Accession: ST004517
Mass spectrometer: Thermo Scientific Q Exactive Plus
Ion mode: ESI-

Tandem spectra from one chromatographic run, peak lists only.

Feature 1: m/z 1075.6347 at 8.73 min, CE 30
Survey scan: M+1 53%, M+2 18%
77.8809[689], 189.1477[834], 326.9749[826], 651.1486[879], 712.7538[999], 893.6357[960]

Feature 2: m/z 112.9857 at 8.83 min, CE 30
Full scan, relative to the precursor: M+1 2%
55.6665[873], 56.0040[791], 75.2534[711], 84.4354[860], 97.4396[854], 97.6328[999]

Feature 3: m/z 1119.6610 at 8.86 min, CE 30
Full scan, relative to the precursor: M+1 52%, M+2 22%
165.0788[666], 453.3893[693], 462.7252[691], 631.6206[851], 771.8049[999]

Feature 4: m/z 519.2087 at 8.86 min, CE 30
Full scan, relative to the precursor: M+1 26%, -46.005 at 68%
85.0720[698], 132.0517[764], 161.9749[665], 370.8084[888], 380.0239[999]

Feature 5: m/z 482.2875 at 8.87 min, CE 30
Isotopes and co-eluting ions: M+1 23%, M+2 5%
137.0350[41], 154.0621[999], 327.2187[37], 482.2868[36]

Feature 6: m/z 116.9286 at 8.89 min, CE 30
80.6022[894], 95.2518[999], 96.1346[902]

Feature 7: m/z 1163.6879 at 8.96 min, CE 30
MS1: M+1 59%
312.9642[966], 414.0367[890], 426.7174[942], 875.6047[999]

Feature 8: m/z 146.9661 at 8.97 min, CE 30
61.9883[999], 87.9253[42], 102.9486[144], 123.9462[32]

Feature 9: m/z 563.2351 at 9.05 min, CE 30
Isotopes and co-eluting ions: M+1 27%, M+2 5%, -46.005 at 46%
193.2049[999], 245.7625[860], 418.2179[966]

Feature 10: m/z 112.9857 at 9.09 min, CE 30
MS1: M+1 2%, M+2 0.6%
61.8468[207], 66.7532[212], 68.0185[999], 68.0227[839], 69.8203[216], 81.8933[224], 97.4365[345], 97.4429[527], 104.6521[240], 105.2605[254], 107.1891[222]

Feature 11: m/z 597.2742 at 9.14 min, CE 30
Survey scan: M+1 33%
96.9600[390], 111.0043[13], 439.3911[12], 597.2736[999]

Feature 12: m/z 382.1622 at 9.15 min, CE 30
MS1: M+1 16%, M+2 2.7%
61.9883[999]

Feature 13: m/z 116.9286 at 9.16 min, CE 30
85.8948[904], 94.4977[999]

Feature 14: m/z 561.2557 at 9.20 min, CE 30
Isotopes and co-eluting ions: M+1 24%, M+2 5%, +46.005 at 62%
59.0137[48], 68.0063[35], 68.0102[92], 105.0558[44], 121.0295[999], 259.1819[50], 498.2216[35], 561.2556[784]

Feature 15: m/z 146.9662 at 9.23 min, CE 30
61.9884[999], 87.9253[40], 102.9486[109]

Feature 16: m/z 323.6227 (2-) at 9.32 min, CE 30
68.4808[43], 96.9599[134], 293.6119[999], 294.1133[295], 294.6135[33], 323.6226[416], 490.2646[56]

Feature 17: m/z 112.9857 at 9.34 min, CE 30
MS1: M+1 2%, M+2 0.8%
59.9458[144], 68.1091[999], 74.1058[133], 97.4401[568]

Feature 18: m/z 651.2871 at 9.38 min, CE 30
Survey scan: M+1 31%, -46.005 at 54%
61.9882[817], 114.9522[849], 128.0198[861], 204.7693[935], 294.8310[878], 308.0841[895], 471.0190[901], 520.4695[999]

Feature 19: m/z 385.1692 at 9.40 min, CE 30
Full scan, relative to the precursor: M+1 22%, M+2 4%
96.9600[266], 385.1689[999]

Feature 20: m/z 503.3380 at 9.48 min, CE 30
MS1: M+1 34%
55.9290[50], 96.9601[55], 245.1665[15], 259.1807[14], 324.1522[11], 353.2496[10], 467.8863[11], 503.3381[999]

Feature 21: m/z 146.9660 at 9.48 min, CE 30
61.9883[999], 87.9252[81], 102.9486[203], 123.9462[32]

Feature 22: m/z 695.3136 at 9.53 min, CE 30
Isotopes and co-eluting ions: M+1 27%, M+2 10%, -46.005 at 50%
51.9955[314], 85.9176[281], 89.9416[290], 97.8826[302], 210.2028[302], 218.1739[360], 222.7501[321], 347.0945[554], 407.9454[357], 649.2552[999], 651.2581[413]

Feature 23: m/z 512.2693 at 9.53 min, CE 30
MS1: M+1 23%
56.9183[23], 56.9213[55], 61.0872[9], 73.0529[10], 220.1508[11], 303.9163[12], 468.2689[29], 512.2690[999]

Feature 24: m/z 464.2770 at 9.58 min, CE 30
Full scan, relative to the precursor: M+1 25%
78.9590[48], 137.0356[43], 154.0621[999]

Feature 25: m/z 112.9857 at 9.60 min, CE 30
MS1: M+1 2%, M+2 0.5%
52.2406[285], 58.5386[236], 60.0623[250], 65.8112[245], 68.4324[999], 68.4363[316], 95.9817[248], 97.4369[610], 97.7431[239], 102.8151[225]

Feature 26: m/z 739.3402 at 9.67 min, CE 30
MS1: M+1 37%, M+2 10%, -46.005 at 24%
51.8189[235], 65.0227[208], 71.4841[212], 71.9174[205], 72.6306[205], 97.4420[999], 111.2194[214], 112.9918[235], 137.2347[222]

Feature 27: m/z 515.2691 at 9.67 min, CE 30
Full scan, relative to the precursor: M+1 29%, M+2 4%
96.9600[291], 239.0804[9], 255.1994[9], 467.3937[11], 515.2685[999]

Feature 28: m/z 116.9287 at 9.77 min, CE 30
97.4410[999], 104.4187[852], 108.3301[946], 111.6827[800]

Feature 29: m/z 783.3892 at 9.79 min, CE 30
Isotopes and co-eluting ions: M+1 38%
108.9015[999], 270.3049[920], 367.1290[987], 392.2057[975]

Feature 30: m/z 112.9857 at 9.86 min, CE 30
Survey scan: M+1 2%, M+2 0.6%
57.6600[776], 61.7277[999], 72.6271[839], 78.0669[722], 86.2252[799], 105.3795[897], 107.7737[769]

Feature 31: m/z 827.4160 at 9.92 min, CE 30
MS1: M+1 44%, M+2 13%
68.2962[249], 97.4359[770], 97.4428[999], 126.8533[246], 149.7611[255], 211.5607[265], 772.3589[429], 773.2185[320]

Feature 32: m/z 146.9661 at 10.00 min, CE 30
61.9884[999], 87.9253[49], 102.9486[125], 123.9466[30]

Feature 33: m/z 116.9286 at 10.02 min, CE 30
70.3119[900], 72.8630[885], 80.8173[949], 105.6036[999], 111.6928[920]

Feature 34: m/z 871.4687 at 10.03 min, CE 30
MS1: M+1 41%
71.0771[609], 152.8055[791], 184.8610[783], 584.5637[799], 633.2929[822], 753.2256[999]

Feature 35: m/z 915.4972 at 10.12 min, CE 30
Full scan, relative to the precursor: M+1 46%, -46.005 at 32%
67.9749[999], 79.9594[113], 378.2291[135], 632.1064[146]

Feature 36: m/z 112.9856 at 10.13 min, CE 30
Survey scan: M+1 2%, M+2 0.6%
54.4113[986], 60.9158[949], 65.1279[920], 91.3591[979], 97.8817[868], 106.4720[999]

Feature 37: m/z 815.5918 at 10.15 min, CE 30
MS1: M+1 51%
407.2800[999], 408.2827[145]

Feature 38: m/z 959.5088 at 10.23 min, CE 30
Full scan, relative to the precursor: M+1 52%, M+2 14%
67.8798[999], 602.6182[123], 764.3149[144], 772.5721[149]

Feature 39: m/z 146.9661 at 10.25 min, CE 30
61.9883[999], 87.9251[53], 90.9332[32], 102.9486[128]

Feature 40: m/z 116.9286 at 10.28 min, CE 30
78.0559[898], 82.7741[863], 83.1625[999], 89.5761[898], 90.1103[745], 91.9658[879], 94.1763[966], 94.5182[859]

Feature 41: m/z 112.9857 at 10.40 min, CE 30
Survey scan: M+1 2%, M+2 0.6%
50.5814[874], 54.1954[999], 85.2775[889], 89.5845[862]

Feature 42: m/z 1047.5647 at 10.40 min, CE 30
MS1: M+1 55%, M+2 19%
110.9406[748], 114.9514[887], 227.1812[903], 988.4633[999]

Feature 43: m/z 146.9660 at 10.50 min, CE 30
61.9883[999], 87.9250[57], 102.9486[154]

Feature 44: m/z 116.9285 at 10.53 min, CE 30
51.6318[804], 54.0932[862], 55.0682[999], 60.9943[946], 89.4399[787], 90.1183[784], 107.8122[819], 109.4445[793], 114.8120[845]

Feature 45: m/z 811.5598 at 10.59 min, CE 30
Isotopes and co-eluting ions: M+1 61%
67.9450[56], 405.2642[999], 406.2675[150]

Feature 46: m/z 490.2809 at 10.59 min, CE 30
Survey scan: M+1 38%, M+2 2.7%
61.9883[999], 84.0090[520], 96.9596[78], 98.9560[200], 330.1724[41], 343.1045[48]

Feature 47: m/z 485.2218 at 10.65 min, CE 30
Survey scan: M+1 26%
53.9158[60], 53.9810[16], 63.9807[18], 67.9509[109], 96.9599[337], 152.9861[26], 192.9619[18], 212.9745[17], 331.1913[289], 485.2274[999]

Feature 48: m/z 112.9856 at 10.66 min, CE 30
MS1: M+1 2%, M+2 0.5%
52.3976[896], 56.0791[832], 64.9467[999], 69.9631[803], 92.8080[835]

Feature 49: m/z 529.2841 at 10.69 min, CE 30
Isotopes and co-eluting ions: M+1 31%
61.9882[15], 63.9238[12], 92.0882[10], 96.9599[238], 264.0211[10], 285.1600[16], 359.2571[9], 409.3788[10], 495.4508[11], 529.2838[999]

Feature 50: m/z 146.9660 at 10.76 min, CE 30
61.9883[999], 87.9252[55], 102.9485[131]

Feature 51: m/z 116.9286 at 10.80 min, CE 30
50.9378[679], 56.0807[720], 62.9145[713], 67.0785[699], 74.9276[653], 75.0594[864], 78.0950[766], 78.9984[762], 85.8830[718], 88.9158[734], 89.0912[803], 90.0094[855], 102.0613[720], 103.9276[761], 105.9871[769], 110.8779[999]

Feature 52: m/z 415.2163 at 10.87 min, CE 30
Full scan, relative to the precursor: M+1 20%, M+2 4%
79.9572[16], 96.9600[243], 317.1772[8], 415.2163[999]

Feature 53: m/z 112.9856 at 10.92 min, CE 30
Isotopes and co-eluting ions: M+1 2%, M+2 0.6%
64.0230[182], 64.3818[213], 66.3898[200], 68.4031[999], 97.4403[460]

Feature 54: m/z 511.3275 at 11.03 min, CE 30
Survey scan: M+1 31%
201.0704[140], 465.3235[852], 511.3346[999]

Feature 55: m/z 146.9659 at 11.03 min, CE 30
61.9883[999], 70.4114[51], 87.9252[110], 102.9486[197]

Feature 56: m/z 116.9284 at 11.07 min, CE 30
50.6021[637], 55.0480[553], 67.9762[578], 68.2278[750], 69.4977[541], 70.4956[999]

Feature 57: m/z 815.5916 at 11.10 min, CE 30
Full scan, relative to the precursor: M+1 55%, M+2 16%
407.2795[999], 408.2832[147]

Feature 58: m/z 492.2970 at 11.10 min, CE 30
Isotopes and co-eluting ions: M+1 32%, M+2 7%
61.9883[999], 84.0090[984], 163.0406[47], 407.2790[60]

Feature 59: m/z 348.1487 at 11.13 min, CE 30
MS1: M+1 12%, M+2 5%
138.0228[999], 348.1484[364]

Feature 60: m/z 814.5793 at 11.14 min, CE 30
405.2640[40], 406.2671[50], 407.2795[999]
